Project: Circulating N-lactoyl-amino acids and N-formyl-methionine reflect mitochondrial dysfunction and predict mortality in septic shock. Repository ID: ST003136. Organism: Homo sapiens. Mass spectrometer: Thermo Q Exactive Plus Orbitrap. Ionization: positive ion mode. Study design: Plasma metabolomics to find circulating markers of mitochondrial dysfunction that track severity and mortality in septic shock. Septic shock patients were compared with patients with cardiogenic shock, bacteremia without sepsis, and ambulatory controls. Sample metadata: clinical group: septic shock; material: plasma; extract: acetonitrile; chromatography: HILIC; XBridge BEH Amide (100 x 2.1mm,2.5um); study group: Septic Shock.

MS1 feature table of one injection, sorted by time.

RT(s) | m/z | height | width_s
315 | 106.086 | 6.5e5 | 6
315 | 252.078 | 2.3e5 | 5
315 | 261.088 | 2.0e5 | 16
315 | 430.161 | 1.5e5 | 9
315 | 276.070 | 1.5e5 | 7
315 | 180.049 | 1.0e5 | 6
315 | 330.098 | 7.5e4 | 7
315 | 169.058 | 7.4e4 | 6
315 | 457.161 | 5.2e4 | 6
316 | 146.092 | 8.2e5 | 6
316 | 127.050 | 5.9e5 | 6
316 | 132.077 | 5.1e5 | 5
316 | 413.142 | 4.5e5 | 6
316 | 202.069 | 3.1e5 | 11
316 | 147.113 | 3.0e5 | 9
316 | 230.096 | 3.0e5 | 6
316 | 191.103 | 2.3e5 | 5
316 | 382.090 | 1.5e5 | 4
316 | 202.082 | 1.3e5 | 5
316 | 343.064 | 1.2e5 | 5
316 | 265.105 | 1.0e5 | 5
316 | 306.030 | 9.3e4 | 5
316 | 349.151 | 9.0e4 | 5
316 | 139.050 | 8.0e4 | 6
316 | 98.071 | 7.2e4 | 10
316 | 124.039 | 6.5e4 | 17
316 | 227.139 | 6.2e4 | 6
316 | 113.071 | 6.0e4 | 12
316 | 90.091 | 5.0e4 | 12
316 | 261.077 | 4.8e4 | 7
316 | 110.060 | 4.5e4 | 8
316 | 360.127 | 4.4e4 | 7
317 | 308.141 | 1.2e6 | 5
317 | 334.140 | 9.7e5 | 5
317 | 191.018 | 7.2e5 | 5
317 | 148.097 | 6.0e5 | 11
317 | 402.054 | 3.4e5 | 9
317 | 156.077 | 2.8e5 | 7
317 | 205.119 | 2.6e5 | 7
317 | 215.139 | 2.4e5 | 19
317 | 146.081 | 2.3e5 | 7
317 | 313.047 | 1.6e5 | 13
317 | 190.107 | 1.5e5 | 9
317 | 180.069 | 1.5e5 | 5
317 | 110.071 | 1.2e5 | 8
317 | 249.085 | 1.2e5 | 5
317 | 81.045 | 1.2e5 | 19
317 | 139.098 | 1.2e5 | 6
317 | 74.024 | 1.1e5 | 7
317 | 208.089 | 1.1e5 | 7
317 | 258.109 | 9.4e4 | 5
317 | 192.102 | 9.4e4 | 8
317 | 224.095 | 9.2e4 | 15
317 | 676.211 | 7.4e4 | 5
317 | 213.123 | 7.3e4 | 13
317 | 129.074 | 7.1e4 | 12
317 | 654.252 | 6.0e4 | 12
317 | 214.090 | 5.3e4 | 14
317 | 136.062 | 4.8e4 | 7
317 | 242.158 | 4.5e4 | 8
317 | 217.032 | 4.3e4 | 5
318 | 267.120 | 9.0e5 | 5
318 | 233.063 | 8.1e5 | 5
318 | 346.222 | 5.8e5 | 5
318 | 316.107 | 5.1e5 | 6
318 | 304.158 | 4.4e5 | 5
318 | 88.076 | 4.3e5 | 12
318 | 245.150 | 4.3e5 | 17
318 | 307.026 | 3.0e5 | 8
318 | 388.074 | 2.9e5 | 6
318 | 129.066 | 2.7e5 | 21
318 | 75.055 | 2.4e5 | 11
318 | 245.161 | 2.3e5 | 6
318 | 230.186 | 2.3e5 | 8
318 | 170.092 | 2.1e5 | 8
318 | 592.318 | 2.0e5 | 6
318 | 432.064 | 1.7e5 | 6
318 | 125.071 | 1.6e5 | 16
318 | 157.975 | 9.9e4 | 18
318 | 194.102 | 9.5e4 | 15
318 | 289.071 | 8.9e4 | 8
318 | 478.216 | 8.4e4 | 16
318 | 349.073 | 7.4e4 | 6
318 | 101.079 | 6.1e4 | 12
318 | 230.140 | 5.6e4 | 8
318 | 300.134 | 5.6e4 | 12
318 | 453.152 | 5.1e4 | 6
318 | 119.086 | 4.9e4 | 7
318 | 142.061 | 4.6e4 | 5
318 | 153.066 | 4.3e4 | 6
318 | 243.134 | 4.3e4 | 7
319 | 213.000 | 6.7e5 | 6
319 | 194.118 | 5.0e5 | 23
319 | 161.092 | 4.8e5 | 6
319 | 306.155 | 3.4e5 | 5
319 | 344.207 | 2.5e5 | 6
319 | 396.039 | 1.9e5 | 6
319 | 277.097 | 1.7e5 | 5
319 | 101.071 | 8.0e4 | 11
319 | 87.046 | 5.3e4 | 7
321 | 119.073 | 7.0e5 | 5
321 | 117.066 | 7.0e5 | 5
321 | 228.974 | 3.5e5 | 5
321 | 93.065 | 3.4e5 | 5
321 | 548.291 | 2.8e5 | 5
321 | 279.048 | 2.1e5 | 5
321 | 131.082 | 1.5e5 | 7
321 | 76.076 | 1.3e5 | 10
321 | 249.037 | 1.2e5 | 5
321 | 104.992 | 1.1e5 | 8
321 | 99.067 | 7.4e4 | 5
321 | 187.144 | 6.7e4 | 7
322 | 159.077 | 1.9e5 | 4
323 | 230.175 | 5.9e5 | 4
323 | 402.098 | 6.2e4 | 6
324 | 200.068 | 3.2e5 | 6
324 | 198.053 | 3.1e5 | 6
324 | 191.982 | 2.5e5 | 8
324 | 244.948 | 1.9e5 | 9
324 | 375.098 | 1.8e5 | 8
324 | 414.743 | 1.6e5 | 5
324 | 314.845 | 1.1e5 | 7
324 | 446.136 | 1.0e5 | 6
324 | 212.956 | 8.1e4 | 6
324 | 281.090 | 7.8e4 | 6
325 | 182.058 | 9.0e5 | 8
325 | 256.982 | 7.2e5 | 6
325 | 179.982 | 4.4e5 | 5
325 | 263.003 | 4.2e5 | 6
325 | 267.111 | 3.9e5 | 9
325 | 242.079 | 3.4e5 | 7
325 | 632.759 | 3.1e5 | 7
325 | 474.765 | 2.8e5 | 7
325 | 136.950 | 2.7e5 | 12
325 | 169.961 | 2.3e5 | 6
325 | 136.928 | 2.1e5 | 13
325 | 232.074 | 2.0e5 | 7
325 | 176.865 | 1.9e5 | 14
325 | 534.786 | 1.8e5 | 13
325 | 218.043 | 1.6e5 | 6
325 | 176.862 | 1.4e5 | 13
325 | 574.740 | 1.3e5 | 12
325 | 258.980 | 1.1e5 | 5
325 | 634.740 | 1.0e5 | 5
325 | 184.056 | 1.0e5 | 4
325 | 94.961 | 7.3e4 | 5
327 | 112.896 | 7.4e5 | 14
327 | 630.782 | 7.0e5 | 8
327 | 220.902 | 5.3e5 | 10
327 | 136.994 | 4.8e5 | 13
327 | 668.737 | 4.8e5 | 8
327 | 274.910 | 4.4e5 | 13
327 | 84.911 | 4.2e5 | 14
327 | 570.762 | 4.2e5 | 7
327 | 166.951 | 4.0e5 | 8
327 | 766.713 | 3.6e5 | 10
327 | 356.855 | 3.5e5 | 6
327 | 336.853 | 3.4e5 | 15
327 | 686.729 | 2.7e5 | 5
327 | 430.794 | 2.2e5 | 14
327 | 454.832 | 2.1e5 | 7
327 | 670.716 | 2.1e5 | 14
327 | 534.805 | 2.0e5 | 8
327 | 526.772 | 2.0e5 | 13
327 | 590.741 | 1.9e5 | 6
327 | 572.780 | 1.9e5 | 12
327 | 572.760 | 1.8e5 | 13
327 | 514.872 | 1.8e5 | 7
327 | 140.918 | 1.6e5 | 15
327 | 235.038 | 1.6e5 | 10
328 | 214.084 | 1.0e6 | 6
328 | 374.809 | 9.9e5 | 14
328 | 318.879 | 9.4e5 | 8
328 | 472.786 | 9.1e5 | 14
328 | 434.867 | 9.0e5 | 9
328 | 122.925 | 8.9e5 | 14
328 | 414.897 | 8.5e5 | 8
328 | 584.815 | 7.7e5 | 8
328 | 962.688 | 5.4e5 | 5
328 | 512.874 | 5.4e5 | 7
328 | 532.806 | 4.9e5 | 9
328 | 376.825 | 4.7e5 | 8
328 | 920.756 | 4.6e5 | 6
328 | 376.807 | 4.3e5 | 15
328 | 804.672 | 3.6e5 | 9
328 | 638.736 | 3.5e5 | 5
328 | 474.784 | 3.5e5 | 8
328 | 432.851 | 3.4e5 | 12
328 | 610.851 | 3.4e5 | 8
328 | 687.726 | 3.2e5 | 6
328 | 717.744 | 3.2e5 | 5
328 | 706.695 | 3.1e5 | 8
328 | 814.725 | 3.1e5 | 5
328 | 98.926 | 2.9e5 | 15
328 | 826.776 | 2.8e5 | 5
328 | 610.718 | 2.8e5 | 10
328 | 736.713 | 2.8e5 | 7
328 | 922.754 | 2.7e5 | 5
328 | 94.933 | 2.4e5 | 13
328 | 390.859 | 2.4e5 | 10
328 | 617.772 | 2.4e5 | 6
328 | 416.895 | 2.4e5 | 7
328 | 902.649 | 2.3e5 | 5
328 | 785.702 | 2.3e5 | 5
328 | 514.833 | 2.2e5 | 7
328 | 588.751 | 2.2e5 | 5
328 | 434.830 | 2.1e5 | 12
328 | 416.855 | 2.1e5 | 7
328 | 904.641 | 2.1e5 | 5
328 | 124.923 | 2.0e5 | 10
328 | 835.685 | 1.8e5 | 5
328 | 612.809 | 1.8e5 | 6
328 | 510.741 | 1.8e5 | 13
328 | 632.802 | 1.8e5 | 8
328 | 534.824 | 1.6e5 | 9
328 | 308.850 | 1.6e5 | 12
328 | 735.716 | 1.5e5 | 6
328 | 552.809 | 1.5e5 | 6
328 | 222.900 | 1.4e5 | 9
328 | 182.888 | 1.2e5 | 12
328 | 178.865 | 1.2e5 | 14
328 | 276.868 | 1.1e5 | 12
328 | 614.808 | 1.1e5 | 7
328 | 123.920 | 1.1e5 | 14
328 | 612.850 | 9.7e4 | 5
328 | 138.993 | 8.5e4 | 6
329 | 862.714 | 1.1e6 | 6
329 | 822.779 | 1.1e6 | 6
329 | 630.823 | 9.4e5 | 6
329 | 960.692 | 7.0e5 | 6
329 | 194.905 | 6.1e5 | 12
329 | 388.861 | 5.0e5 | 12
329 | 294.880 | 4.7e5 | 12
329 | 428.796 | 4.5e5 | 14
329 | 608.717 | 4.0e5 | 7
329 | 121.923 | 3.9e5 | 14
329 | 716.746 | 3.9e5 | 6
329 | 586.813 | 3.7e5 | 8
329 | 715.749 | 3.6e5 | 3
329 | 768.715 | 3.6e5 | 6
329 | 618.770 | 3.6e5 | 6
329 | 474.803 | 3.2e5 | 8
329 | 109.917 | 3.1e5 | 12
329 | 728.801 | 3.1e5 | 5
329 | 624.749 | 3.1e5 | 7
329 | 737.710 | 2.5e5 | 5
329 | 320.877 | 2.5e5 | 9
329 | 786.701 | 2.3e5 | 5
329 | 236.903 | 2.2e5 | 10
329 | 670.758 | 2.2e5 | 7
329 | 854.659 | 2.1e5 | 5
329 | 86.909 | 2.0e5 | 16
329 | 708.828 | 1.7e5 | 5
329 | 83.222 | 1.7e5 | 9
329 | 434.849 | 1.7e5 | 8
329 | 315.879 | 1.5e5 | 7
329 | 650.787 | 1.5e5 | 6
329 | 808.653 | 1.3e5 | 5
329 | 121.916 | 1.2e5 | 12
329 | 672.717 | 1.2e5 | 13
329 | 748.764 | 1.1e5 | 6
329 | 516.831 | 9.7e4 | 5
329 | 74.083 | 9.3e4 | 5
330 | 176.867 | 6.0e5 | 14
330 | 77.927 | 5.2e5 | 13
330 | 138.933 | 3.2e5 | 13
330 | 94.926 | 2.5e5 | 10
330 | 209.976 | 2.3e5 | 6
330 | 695.784 | 1.8e5 | 7
330 | 634.783 | 1.8e5 | 7
330 | 176.886 | 1.8e5 | 14
330 | 278.848 | 1.1e5 | 7
331 | 464.906 | 1.2e6 | 6
331 | 207.978 | 1.2e6 | 7
331 | 459.898 | 9.9e5 | 6
331 | 557.875 | 9.1e5 | 5
331 | 655.852 | 7.9e5 | 5
331 | 136.949 | 7.2e5 | 6
331 | 756.838 | 5.6e5 | 5
331 | 502.843 | 5.3e5 | 6
331 | 698.797 | 4.9e5 | 5
331 | 136.932 | 4.6e5 | 13
331 | 594.920 | 4.2e5 | 5
331 | 368.926 | 4.1e5 | 5
331 | 136.886 | 4.0e5 | 13
331 | 518.874 | 3.8e5 | 5
331 | 689.889 | 3.8e5 | 3
331 | 401.856 | 3.7e5 | 5
331 | 136.922 | 3.3e5 | 9
331 | 657.852 | 3.3e5 | 5
331 | 796.775 | 3.3e5 | 3
331 | 461.895 | 3.3e5 | 5
331 | 758.839 | 2.9e5 | 5
331 | 136.952 | 2.9e5 | 8
331 | 348.957 | 2.3e5 | 5
331 | 114.893 | 2.1e5 | 14
331 | 234.876 | 1.2e5 | 12
331 | 158.040 | 1.2e5 | 14
331 | 137.818 | 9.7e4 | 12
331 | 664.795 | 9.5e4 | 6
331 | 176.849 | 9.4e4 | 12
331 | 136.070 | 8.3e4 | 12
332 | 404.866 | 1.2e6 | 6
332 | 592.921 | 9.7e5 | 5
332 | 494.944 | 8.9e5 | 5
332 | 398.965 | 8.0e5 | 5
332 | 300.989 | 6.8e5 | 5
332 | 306.889 | 6.4e5 | 5
332 | 491.934 | 5.9e5 | 5
332 | 324.918 | 5.4e5 | 5
332 | 366.912 | 5.3e5 | 6
332 | 319.910 | 5.2e5 | 5
332 | 562.863 | 4.8e5 | 5
332 | 176.882 | 4.8e5 | 12
332 | 92.062 | 4.4e5 | 6
332 | 406.864 | 4.2e5 | 5
332 | 172.973 | 3.6e5 | 5
332 | 660.839 | 3.5e5 | 5
332 | 464.887 | 3.4e5 | 5
332 | 221.933 | 3.4e5 | 5
332 | 600.820 | 3.2e5 | 5
332 | 420.897 | 2.8e5 | 5
332 | 504.841 | 2.5e5 | 5
332 | 308.887 | 2.4e5 | 5
332 | 406.845 | 2.2e5 | 5
332 | 79.990 | 2.2e5 | 15
332 | 226.942 | 2.1e5 | 5
332 | 362.855 | 2.1e5 | 7
332 | 662.817 | 1.9e5 | 6
332 | 504.822 | 1.9e5 | 6
332 | 700.795 | 1.8e5 | 5
332 | 153.003 | 1.6e5 | 5
332 | 564.843 | 1.5e5 | 5
332 | 499.833 | 1.5e5 | 5
332 | 564.862 | 1.3e5 | 5
332 | 176.889 | 1.3e5 | 6
332 | 363.900 | 1.2e5 | 5
332 | 351.099 | 8.2e4 | 15
334 | 435.979 | 8.4e5 | 5
334 | 308.984 | 7.3e5 | 6
334 | 213.006 | 7.0e5 | 5
334 | 334.992 | 6.7e5 | 5
334 | 501.920 | 6.6e5 | 5
334 | 155.041 | 5.4e5 | 5
334 | 405.940 | 5.0e5 | 5
334 | 533.956 | 4.5e5 | 5
334 | 599.896 | 4.5e5 | 5
334 | 247.943 | 2.6e5 | 5
335 | 246.004 | 9.6e5 | 6
335 | 138.920 | 9.3e5 | 16
335 | 171.030 | 9.0e5 | 5
335 | 133.074 | 5.4e5 | 5
335 | 343.981 | 4.4e5 | 5
335 | 343.921 | 3.8e5 | 5
335 | 263.955 | 3.6e5 | 5
335 | 345.901 | 3.1e5 | 5
335 | 192.015 | 2.3e5 | 5
335 | 443.878 | 2.2e5 | 5
336 | 241.095 | 1.0e6 | 5
336 | 232.842 | 9.6e5 | 10
336 | 276.832 | 7.7e5 | 19
336 | 203.139 | 6.2e5 | 6
336 | 412.764 | 4.4e5 | 6
336 | 414.744 | 2.7e5 | 7
336 | 278.830 | 2.6e5 | 10
336 | 414.762 | 2.1e5 | 5
336 | 572.741 | 2.0e5 | 15
336 | 180.878 | 1.4e5 | 13
336 | 130.086 | 8.0e4 | 10
337 | 314.787 | 9.2e5 | 7
337 | 298.045 | 6.8e5 | 6
337 | 376.788 | 5.3e5 | 7
337 | 210.122 | 3.0e5 | 6
337 | 316.786 | 3.0e5 | 8
337 | 234.840 | 2.9e5 | 9
337 | 476.744 | 2.5e5 | 7
337 | 378.786 | 2.0e5 | 8
337 | 370.754 | 1.9e5 | 7
337 | 338.832 | 1.4e5 | 18
337 | 478.742 | 9.4e4 | 6
338 | 203.087 | 1.2e6 | 8
338 | 76.076 | 1.1e6 | 5
338 | 379.286 | 1.0e6 | 6
338 | 208.119 | 8.3e5 | 7
338 | 118.061 | 5.8e5 | 5
338 | 178.951 | 4.0e5 | 6
338 | 142.993 | 3.9e5 | 7
338 | 141.998 | 2.1e5 | 6
338 | 638.700 | 1.4e5 | 5
339 | 170.093 | 8.4e5 | 9
339 | 361.173 | 6.5e5 | 5
339 | 540.392 | 6.0e5 | 5
339 | 111.148 | 5.8e5 | 5
339 | 197.975 | 5.1e5 | 5
339 | 136.022 | 1.4e5 | 7
339 | 124.087 | 1.1e5 | 8
339 | 101.017 | 7.8e4 | 7
339 | 516.698 | 6.5e4 | 5
341 | 103.039 | 6.4e5 | 5
341 | 355.012 | 5.8e5 | 4
